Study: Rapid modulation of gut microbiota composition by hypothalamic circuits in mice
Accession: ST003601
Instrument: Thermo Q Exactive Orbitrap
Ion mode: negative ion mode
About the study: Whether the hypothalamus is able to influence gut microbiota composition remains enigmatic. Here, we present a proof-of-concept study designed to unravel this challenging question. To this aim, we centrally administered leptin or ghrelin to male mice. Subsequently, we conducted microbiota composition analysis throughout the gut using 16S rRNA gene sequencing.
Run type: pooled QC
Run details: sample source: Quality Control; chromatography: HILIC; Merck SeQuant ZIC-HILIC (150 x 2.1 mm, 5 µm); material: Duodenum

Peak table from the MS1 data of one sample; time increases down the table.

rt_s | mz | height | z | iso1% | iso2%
289 | 164.9951 | 2.7e4 | - | - | -
292 | 231.9319 | 4.0e5 | - | - | -
292 | 211.0289 | 3.5e5 | - | - | -
292 | 175.0257 | 2.8e5 | - | - | -
292 | 99.0096 | 2.5e5 | - | - | -
292 | 245.1142 | 2.3e5 | - | - | -
292 | 207.0516 | 2.2e5 | - | - | -
292 | 259.0222 | 1.9e5 | - | - | -
292 | 157.0284 | 1.8e5 | - | - | -
292 | 236.0052 | 1.7e5 | - | - | -
292 | 148.0344 | 1.6e5 | - | - | -
292 | 187.8616 | 1.4e5 | - | - | -
292 | 189.0414 | 1.4e5 | - | - | -
292 | 211.0021 | 1.2e5 | - | - | -
292 | 286.0413 | 1.2e5 | - | - | -
292 | 225.0077 | 1.2e5 | - | - | -
292 | 156.0063 | 1.1e5 | - | - | -
292 | 311.9950 | 1.0e5 | - | - | -
292 | 236.0603 | 1.0e5 | - | - | -
292 | 100.0049 | 1.0e5 | - | - | -
292 | 311.1685 | 8.3e4 | - | - | -
292 | 189.8586 | 8.2e4 | - | - | -
292 | 332.1465 | 7.6e4 | - | - | -
292 | 163.9094 | 7.5e4 | - | - | -
292 | 325.1843 | 7.2e4 | - | - | -
292 | 261.0193 | 7.2e4 | - | - | -
292 | 276.0181 | 7.1e4 | - | - | -
292 | 140.9874 | 6.6e4 | - | - | -
292 | 507.2231 | 6.1e4 | - | - | -
292 | 63.9925 | 5.9e4 | - | - | -
292 | 88.9886 | 5.9e4 | - | - | -
292 | 255.8221 | 4.9e4 | - | - | -
292 | 392.1385 | 4.6e4 | - | - | -
292 | 738.5088 | 4.5e4 | - | - | -
292 | 228.9020 | 3.9e4 | - | - | -
292 | 107.9950 | 3.7e4 | - | - | -
292 | 140.0002 | 3.7e4 | - | - | -
292 | 157.8731 | 3.5e4 | - | - | -
292 | 124.9852 | 3.3e4 | - | - | -
292 | 190.0191 | 3.1e4 | - | - | -
292 | 154.0158 | 3.1e4 | - | - | -
292 | 141.0319 | 2.8e4 | - | - | -
296 | 404.1928 | 5.3e5 | 1 | 23 | -
296 | 160.8431 | 4.8e5 | - | - | -
296 | 162.8402 | 4.4e5 | - | - | -
296 | 411.1080 | 2.6e5 | - | - | -
296 | 440.1696 | 2.2e5 | - | - | -
296 | 237.0255 | 1.7e5 | - | - | -
296 | 142.9997 | 1.5e5 | - | - | -
296 | 164.8371 | 1.5e5 | - | - | -
296 | 139.0049 | 1.1e5 | - | - | -
296 | 208.9861 | 1.1e5 | - | - | -
296 | 413.1045 | 9.5e4 | - | - | -
296 | 191.0203 | 9.4e4 | - | - | -
296 | 438.1271 | 9.1e4 | - | - | -
296 | 221.9033 | 6.5e4 | - | - | -
296 | 467.1891 | 6.3e4 | - | - | -
296 | 196.9765 | 6.0e4 | - | - | -
296 | 170.0550 | 5.6e4 | - | - | -
296 | 212.9995 | 5.5e4 | - | - | -
296 | 138.9719 | 5.2e4 | - | - | -
296 | 128.9608 | 5.2e4 | - | - | -
296 | 248.9220 | 5.1e4 | - | - | -
296 | 187.9424 | 4.8e4 | - | - | -
296 | 127.9405 | 4.5e4 | - | - | -
296 | 363.1303 | 3.9e4 | - | - | -
296 | 165.9071 | 3.8e4 | - | - | -
296 | 134.0373 | 3.5e4 | - | - | -
296 | 218.0859 | 3.1e4 | - | - | -
296 | 572.2441 | 3.0e4 | - | - | -
296 | 133.9931 | 2.5e4 | - | - | -
299 | 134.8662 | 5.9e5 | - | - | -
299 | 421.1364 | 5.5e5 | 1 | 21 | -
299 | 291.0984 | 4.6e5 | 1 | 21 | -
299 | 111.0101 | 3.2e5 | - | - | -
299 | 136.8644 | 2.9e5 | - | - | -
299 | 85.0300 | 2.5e5 | - | - | -
299 | 296.9815 | 1.9e5 | - | - | -
299 | 183.0053 | 1.4e5 | - | - | -
299 | 375.1315 | 1.2e5 | - | - | -
299 | 255.0885 | 9.9e4 | - | - | -
299 | 327.0755 | 9.4e4 | - | - | -
299 | 158.0106 | 7.2e4 | - | - | -
299 | 159.0312 | 7.1e4 | - | - | -
299 | 330.1310 | 5.0e4 | - | - | -
299 | 257.8193 | 4.9e4 | - | - | -
299 | 123.9722 | 4.1e4 | - | - | -
299 | 199.8056 | 4.1e4 | - | - | -
299 | 229.0877 | 3.5e4 | - | - | -
299 | 320.9599 | 3.1e4 | - | - | -
299 | 415.1616 | 2.6e4 | - | - | -
302 | 230.9979 | 4.8e5 | 1 | 5 | -
302 | 349.0891 | 1.7e5 | - | - | -
302 | 333.0938 | 1.6e5 | - | - | -
302 | 756.3422 | 1.5e5 | - | - | -
302 | 61.9863 | 1.1e5 | - | - | -
302 | 539.1813 | 9.0e4 | - | - | -
302 | 200.0570 | 8.6e4 | - | - | -
302 | 305.0125 | 7.6e4 | - | - | -
302 | 455.0984 | 5.2e4 | - | - | -
